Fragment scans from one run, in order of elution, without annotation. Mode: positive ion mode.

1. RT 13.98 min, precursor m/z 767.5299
<peaks>
133.1032 ... 164
184.0720 ... 292
185.0429 ... 124
219.1746 ... 556
275.2006 ... 1000
276.2080 ... 145
313.2752 ... 570
314.2750 ... 163
349.2377 ... 242
491.2617 ... 555
519.2894 ... 230
587.4671 ... 497
588.4699 ... 189
653.4713 ... 141
</peaks>

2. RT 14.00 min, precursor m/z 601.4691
<peaks>
97.0653 ... 54
120.0903 ... 65
123.0085 ... 62
143.0887 ... 48
145.1037 ... 71
192.1508 ... 46
195.1128 ... 42
203.1473 ... 59
334.2394 ... 64
428.3521 ... 45
484.4031 ... 43
558.0260 ... 69
599.4720 ... 45
601.4662 ... 1000
</peaks>

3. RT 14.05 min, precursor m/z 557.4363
<peaks>
136.0773 ... 36
154.0825 ... 36
166.0977 ... 35
184.8005 ... 39
187.1393 ... 37
249.1065 ... 37
262.2516 ... 35
283.2352 ... 38
293.1613 ... 42
295.1979 ... 39
314.2576 ... 38
394.2389 ... 44
540.4717 ... 34
557.4391 ... 1000
</peaks>

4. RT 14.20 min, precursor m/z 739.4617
<peaks>
627.4558 ... 77
736.5302 ... 1000
737.5312 ... 655
</peaks>

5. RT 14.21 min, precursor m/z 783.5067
<peaks>
146.9791 ... 63
151.1174 ... 53
184.0299 ... 55
184.0720 ... 665
185.0742 ... 77
210.2249 ... 65
505.2749 ... 156
506.2816 ... 83
509.2891 ... 50
519.2878 ... 142
520.3013 ... 160
654.4906 ... 49
723.4988 ... 46
783.4996 ... 1000
</peaks>

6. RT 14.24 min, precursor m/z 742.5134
<peaks>
245.2287 ... 102
262.2508 ... 1000
263.2554 ... 138
355.1990 ... 125
414.1818 ... 112
414.2143 ... 241
416.2109 ... 181
516.4806 ... 127
518.4906 ... 90
534.4836 ... 215
627.4567 ... 267
628.4774 ... 94
738.5462 ... 156
739.5419 ... 361
</peaks>

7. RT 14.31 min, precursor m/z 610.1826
<peaks>
149.0468 ... 142
167.0552 ... 362
221.0860 ... 125
239.0967 ... 493
240.0979 ... 234
259.2092 ... 98
285.0110 ... 561
286.0152 ... 120
299.0634 ... 389
300.0649 ... 161
355.0703 ... 1000
356.0703 ... 336
415.0375 ... 128
420.0015 ... 117
</peaks>

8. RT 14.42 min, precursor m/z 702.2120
<peaks>
167.0560 ... 107
223.0641 ... 503
225.0453 ... 222
281.0510 ... 144
285.0110 ... 379
299.0616 ... 546
300.0612 ... 113
355.0696 ... 1000
356.0709 ... 300
357.0717 ... 165
359.0287 ... 470
360.0316 ... 168
371.0996 ... 144
429.0887 ... 163
</peaks>

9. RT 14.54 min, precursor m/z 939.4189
<peaks>
120.0794 ... 48
185.8881 ... 44
339.2909 ... 40
491.2801 ... 53
492.2677 ... 61
493.2639 ... 81
519.2790 ... 46
587.8813 ... 42
771.3771 ... 58
771.4987 ... 1000
772.5063 ... 388
773.5024 ... 129
774.5081 ... 40
797.5402 ... 41
</peaks>

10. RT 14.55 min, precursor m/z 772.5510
<peaks>
184.0729 ... 152
203.0502 ... 74
243.0832 ... 78
307.2238 ... 99
337.2686 ... 75
469.2903 ... 71
491.2618 ... 1000
492.2628 ... 306
493.2785 ... 391
494.2694 ... 117
519.2904 ... 161
520.2892 ... 99
521.3086 ... 388
522.3106 ... 237
</peaks>

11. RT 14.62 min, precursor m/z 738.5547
<peaks>
161.1315 ... 94
177.1288 ... 72
184.0727 ... 110
293.2055 ... 67
342.2858 ... 75
357.2301 ... 77
399.2061 ... 67
625.4415 ... 153
626.4483 ... 72
627.4503 ... 110
629.4967 ... 78
735.6430 ... 70
736.5330 ... 81
738.5437 ... 1000
</peaks>

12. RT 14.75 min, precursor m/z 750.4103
<peaks>
149.0971 ... 47
149.1340 ... 49
313.2633 ... 40
342.2745 ... 82
627.4710 ... 76
693.3378 ... 55
709.3801 ... 1000
710.3817 ... 416
711.3785 ... 369
712.3824 ... 204
</peaks>

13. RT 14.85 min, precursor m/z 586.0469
<peaks>
204.9724 ... 53
287.9444 ... 53
288.9435 ... 65
331.9529 ... 61
391.9763 ... 52
393.9646 ... 141
411.9796 ... 53
413.9721 ... 96
455.9914 ... 107
475.9923 ... 168
557.9521 ... 78
558.0145 ... 1000
559.0201 ... 122
586.0436 ... 314
</peaks>

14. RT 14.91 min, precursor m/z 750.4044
<peaks>
261.2185 ... 50
313.2743 ... 108
335.2608 ... 41
694.3417 ... 41
709.3774 ... 1000
710.3799 ... 418
711.3802 ... 382
712.3766 ... 112
750.4140 ... 51
</peaks>

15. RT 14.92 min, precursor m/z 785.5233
<peaks>
124.0411 ... 40
146.9798 ... 46
148.0063 ... 58
153.0925 ... 44
184.0733 ... 1000
185.0769 ... 108
502.2506 ... 51
507.2853 ... 48
519.2947 ... 47
681.5203 ... 42
723.4667 ... 46
</peaks>

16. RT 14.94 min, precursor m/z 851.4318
<peaks>
125.0178 ... 70
183.0295 ... 51
347.0977 ... 54
348.2614 ... 59
401.1999 ... 55
401.2638 ... 550
402.2688 ... 158
403.2695 ... 82
539.3893 ... 55
683.4434 ... 130
683.5232 ... 1000
684.5176 ... 393
685.5317 ... 69
</peaks>

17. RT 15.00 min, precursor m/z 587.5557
<peaks>
109.1024 ... 49
133.1054 ... 69
135.1171 ... 63
149.1339 ... 56
173.1275 ... 51
241.2016 ... 63
259.2015 ... 55
393.9719 ... 108
455.9893 ... 44
475.9907 ... 160
558.0167 ... 473
559.0205 ... 110
586.0391 ... 113
587.5476 ... 1000
</peaks>

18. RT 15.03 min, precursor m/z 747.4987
<peaks>
134.9804 ... 54
137.0591 ... 54
184.0738 ... 96
249.1885 ... 62
277.1798 ... 106
469.2737 ... 96
493.2793 ... 85
495.2863 ... 55
619.4687 ... 60
633.4645 ... 74
634.4609 ... 71
709.3793 ... 1000
710.3913 ... 297
747.5015 ... 514
</peaks>

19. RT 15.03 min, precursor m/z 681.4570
<peaks>
112.9976 ... 72
133.0984 ... 80
147.1162 ... 66
169.0262 ... 134
241.1984 ... 179
259.2042 ... 119
261.2166 ... 70
311.2546 ... 169
315.2372 ... 66
401.2673 ... 1000
402.2696 ... 174
569.4512 ... 100
571.4722 ... 290
572.4749 ... 99
</peaks>

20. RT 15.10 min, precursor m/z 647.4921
<peaks>
147.1180 ... 69
157.0727 ... 68
251.1184 ... 71
257.1611 ... 68
331.2591 ... 73
332.2014 ... 66
335.2208 ... 326
347.1770 ... 78
348.1777 ... 103
391.2456 ... 327
392.2517 ... 71
441.2941 ... 110
644.5239 ... 73
647.4855 ... 1000
</peaks>

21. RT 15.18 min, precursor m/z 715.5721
<peaks>
163.1516 ... 145
181.1210 ... 222
203.1810 ... 190
209.1548 ... 178
235.1693 ... 161
247.1715 ... 148
249.1877 ... 172
259.2087 ... 168
263.2030 ... 185
339.2723 ... 173
357.2817 ... 1000
358.2816 ... 249
359.2940 ... 731
360.2942 ... 189
</peaks>

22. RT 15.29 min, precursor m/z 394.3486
<peaks>
107.0612 ... 30
115.0747 ... 38
123.1192 ... 26
134.0951 ... 232
155.0080 ... 31
189.0292 ... 27
219.0239 ... 27
222.0863 ... 31
235.1307 ... 28
277.1164 ... 27
322.2492 ... 140
323.2554 ... 122
379.3121 ... 39
394.3497 ... 1000
</peaks>

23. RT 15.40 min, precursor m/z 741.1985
<peaks>
149.0455 ... 175
167.0553 ... 376
225.0422 ... 236
239.0959 ... 344
281.0512 ... 210
299.0622 ... 1000
300.0630 ... 288
304.2654 ... 144
344.9744 ... 170
355.0710 ... 171
359.0290 ... 526
360.0301 ... 137
415.0423 ... 191
416.0433 ... 139
</peaks>

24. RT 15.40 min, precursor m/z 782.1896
<peaks>
184.0727 ... 155
287.0106 ... 78
299.0612 ... 128
300.0683 ... 80
301.0622 ... 102
355.0692 ... 155
356.0711 ... 178
357.0663 ... 248
358.0729 ... 111
359.0325 ... 80
359.0684 ... 112
360.0283 ... 83
361.0253 ... 83
782.1889 ... 1000
</peaks>

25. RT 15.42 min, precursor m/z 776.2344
<peaks>
167.0570 ... 113
223.0636 ... 346
225.0440 ... 181
281.0515 ... 112
285.0099 ... 303
299.0621 ... 560
300.0627 ... 115
355.0695 ... 1000
356.0710 ... 314
357.0669 ... 172
359.0284 ... 449
360.0287 ... 152
371.1025 ... 234
429.0894 ... 171
</peaks>

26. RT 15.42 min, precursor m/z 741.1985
<peaks>
149.0459 ... 179
167.0566 ... 401
225.0438 ... 233
239.0955 ... 356
281.0507 ... 207
285.0096 ... 141
299.0622 ... 1000
300.0629 ... 257
301.0600 ... 133
344.9760 ... 162
355.0691 ... 138
359.0289 ... 479
360.0290 ... 161
415.0370 ... 213
</peaks>

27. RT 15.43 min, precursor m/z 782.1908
<peaks>
184.0713 ... 54
225.0480 ... 71
285.0126 ... 77
299.0617 ... 98
300.0605 ... 95
301.0594 ... 138
355.0714 ... 102
356.0724 ... 141
357.0698 ... 192
358.0676 ... 79
361.0305 ... 91
362.0298 ... 57
372.0992 ... 54
782.1890 ... 1000
</peaks>

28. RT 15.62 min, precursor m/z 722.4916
<peaks>
439.2035 ... 186
440.2071 ... 46
495.2664 ... 1000
496.2699 ... 279
497.2708 ... 61
551.3299 ... 824
552.3334 ... 323
553.3406 ... 58
607.3913 ... 627
608.3958 ... 217
663.4515 ... 275
664.4561 ... 128
685.4326 ... 214
</peaks>

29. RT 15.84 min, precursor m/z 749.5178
<peaks>
134.9829 ... 57
277.1812 ... 172
313.2744 ... 132
493.2795 ... 208
494.2751 ... 85
497.3102 ... 170
578.5099 ... 65
589.4316 ... 64
619.4714 ... 84
620.4779 ... 63
709.3804 ... 131
731.4542 ... 54
732.4658 ... 79
749.5180 ... 1000
</peaks>

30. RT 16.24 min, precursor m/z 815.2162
<peaks>
167.0562 ... 390
221.0873 ... 162
225.0421 ... 250
239.0963 ... 662
285.0132 ... 405
299.0619 ... 931
300.0633 ... 254
344.9760 ... 130
355.0708 ... 1000
356.0682 ... 320
357.0677 ... 161
359.0315 ... 210
415.0369 ... 248
418.9991 ... 131
</peaks>

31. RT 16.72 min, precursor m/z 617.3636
<peaks>
209.0758 ... 153
219.1745 ... 763
259.1710 ... 211
333.1175 ... 194
335.0904 ... 151
335.1637 ... 153
351.1320 ... 212
413.9570 ... 155
455.9846 ... 371
475.9910 ... 471
477.9884 ... 187
540.0162 ... 936
558.0192 ... 462
615.5750 ... 1000
</peaks>

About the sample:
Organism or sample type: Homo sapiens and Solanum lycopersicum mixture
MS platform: maXis
Material: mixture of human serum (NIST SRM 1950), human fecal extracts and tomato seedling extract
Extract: 70/30 methanol/water, SPE Oasis HLB
Serum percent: 0
Dataset: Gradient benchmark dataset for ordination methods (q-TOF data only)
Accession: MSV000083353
